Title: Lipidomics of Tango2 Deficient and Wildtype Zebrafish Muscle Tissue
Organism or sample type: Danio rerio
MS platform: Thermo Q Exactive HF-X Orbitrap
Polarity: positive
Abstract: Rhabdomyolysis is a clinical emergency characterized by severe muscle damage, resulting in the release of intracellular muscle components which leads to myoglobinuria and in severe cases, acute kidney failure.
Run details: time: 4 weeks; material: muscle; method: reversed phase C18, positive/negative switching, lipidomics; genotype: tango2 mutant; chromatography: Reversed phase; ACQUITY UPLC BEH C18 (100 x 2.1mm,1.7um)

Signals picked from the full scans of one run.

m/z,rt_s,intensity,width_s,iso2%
748.547,541,2.4e6,24,-
1135.712,541,2.4e6,8,-
798.522,541,2.1e6,5,-
902.568,543,2.3e7,8,23
750.544,543,9.5e6,9,-
918.542,543,5.9e6,8,-
1153.722,543,4.2e6,8,-
827.593,543,4.1e6,16,-
1429.390,543,3.3e6,108,-
720.497,543,2.7e6,7,-
243.288,543,2.2e6,22,-
762.544,544,2.7e7,8,-
611.503,544,7.5e6,9,-
1672.138,544,6.1e6,8,96
1736.166,544,4.5e6,11,-
445.368,544,4.0e6,11,-
682.562,544,3.5e6,8,-
430.377,544,2.6e6,9,-
667.614,545,3.6e7,12,14
788.559,545,3.2e7,11,-
685.625,545,2.3e7,11,15
1648.137,545,1.3e7,11,61
647.645,545,1.1e7,11,-
665.656,545,1.0e7,11,-
384.326,545,9.5e6,11,-
894.542,545,7.5e6,8,-
386.342,545,6.6e6,11,-
1713.169,545,5.4e6,9,-
736.547,545,4.9e6,8,-
743.677,545,3.9e6,8,-
707.606,545,2.7e6,8,-
727.547,545,2.5e6,12,-
701.559,545,2.4e6,13,-
798.563,547,1.7e7,13,17
752.520,547,1.6e7,9,-
1194.820,547,1.4e7,8,33
1519.058,547,5.7e6,10,-
894.602,547,4.2e6,9,-
824.537,547,3.7e6,7,-
773.553,547,2.7e6,9,-
